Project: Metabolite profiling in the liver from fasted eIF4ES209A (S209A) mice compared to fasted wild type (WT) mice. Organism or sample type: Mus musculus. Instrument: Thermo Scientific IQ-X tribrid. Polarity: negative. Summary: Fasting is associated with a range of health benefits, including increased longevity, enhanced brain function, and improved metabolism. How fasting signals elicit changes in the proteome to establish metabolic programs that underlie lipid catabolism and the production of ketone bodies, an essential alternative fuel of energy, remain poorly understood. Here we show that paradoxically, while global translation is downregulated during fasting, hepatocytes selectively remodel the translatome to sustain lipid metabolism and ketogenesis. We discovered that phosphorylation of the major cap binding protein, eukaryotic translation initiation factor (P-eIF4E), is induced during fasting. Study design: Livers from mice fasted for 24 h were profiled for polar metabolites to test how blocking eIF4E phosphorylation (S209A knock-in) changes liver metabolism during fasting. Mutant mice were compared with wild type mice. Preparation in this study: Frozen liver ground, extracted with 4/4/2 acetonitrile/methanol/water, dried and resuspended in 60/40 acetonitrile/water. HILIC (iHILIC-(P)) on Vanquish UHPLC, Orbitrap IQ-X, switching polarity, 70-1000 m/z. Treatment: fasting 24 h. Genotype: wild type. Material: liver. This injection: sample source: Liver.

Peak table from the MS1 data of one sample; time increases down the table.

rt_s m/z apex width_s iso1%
463 164.072 1.6e4 91 -
463 304.668 1.5e4 6 -
463 307.494 1.4e4 6 -
463 262.087 1.3e4 9 -
463 252.018 1.0e4 9 -
463 344.032 8.6e3 12 -
464 222.978 3.6e4 6 -
464 188.045 3.6e4 7 -
464 418.069 3.1e4 6 -
464 808.170 3.0e4 7 -
464 101.061 2.5e4 15 -
464 83.050 2.4e4 7 -
464 332.110 1.5e4 6 -
464 642.148 1.4e4 6 -
464 260.023 1.3e4 7 -
464 188.963 8.8e3 10 -
466 335.065 1.3e5 10 12
466 774.094 8.4e4 7 24
466 96.009 5.4e4 73 -
466 341.109 5.0e4 9 -
466 949.168 2.0e4 7 -
466 214.058 1.6e4 7 -
466 288.109 1.3e4 6 -
466 535.119 1.1e4 9 -
467 851.165 2.5e4 7 -
467 189.054 2.2e4 9 -
467 100.077 1.7e4 10 -
467 258.039 9.7e3 7 -
469 73.567 4.9e4 9 -
469 73.568 3.4e4 9 -
469 993.656 2.7e4 6 -
469 147.043 2.4e4 9 -
469 408.012 1.7e4 9 -
469 787.116 1.6e4 12 -
469 687.107 1.6e4 8 -
469 994.157 1.5e4 6 -
469 927.150 1.2e4 7 -
469 165.524 9.7e3 9 -
469 73.678 9.6e3 9 -
469 247.014 9.6e3 9 -
470 168.028 3.8e4 11 -
470 231.062 3.3e4 11 -
470 335.075 2.0e4 9 -
470 558.064 1.7e4 15 -
470 287.982 1.3e4 12 -
470 831.136 1.2e4 8 -
470 315.081 1.1e4 6 -
470 192.043 1.0e4 9 -
470 562.035 8.6e3 8 -
472 829.138 1.2e4 6 -
473 166.029 1.5e5 9 -
473 208.029 1.0e4 12 -
475 261.073 1.5e5 8 9
475 243.062 1.1e5 8 -
475 204.051 8.4e4 8 -
475 232.083 7.8e4 6 12
475 225.062 7.7e4 9 -
475 305.045 5.1e4 15 -
475 175.061 4.7e4 11 -
475 378.098 4.4e4 9 -
475 321.130 3.5e4 12 -
475 375.070 3.2e4 8 -
475 267.072 3.1e4 11 -
475 182.046 2.7e4 8 -
475 183.971 2.4e4 9 -
475 317.055 2.1e4 6 -
475 427.103 1.7e4 8 -
475 314.065 1.7e4 6 -
475 245.971 1.4e4 9 -
475 391.136 1.3e4 12 -
475 259.013 1.2e4 11 -
475 141.056 1.1e4 18 -
475 260.078 1.0e4 14 -
475 303.120 9.6e3 6 -
475 434.124 9.4e3 25 -
476 257.043 1.4e5 6 -
476 123.902 1.3e5 48 -
476 121.030 1.2e5 35 10
476 200.057 1.1e5 8 8
476 247.094 1.1e5 8 -
476 237.125 7.0e4 9 13
476 261.029 6.2e4 8 -
476 125.900 6.0e4 23 -
476 170.997 5.8e4 11 -
476 265.083 5.6e4 6 18
476 157.051 5.4e4 15 -
476 348.087 5.2e4 11 12
476 224.166 5.1e4 8 -
476 281.045 5.0e4 9 -
476 173.009 4.8e4 8 -
476 171.006 4.6e4 9 -
476 173.046 4.6e4 8 -
476 316.034 4.5e4 9 -
476 264.109 4.3e4 8 -
476 215.056 4.2e4 9 -
476 357.089 3.2e4 11 28
476 182.013 3.1e4 8 -
476 236.078 3.1e4 8 -
476 431.091 3.1e4 9 -
476 238.109 2.9e4 11 -
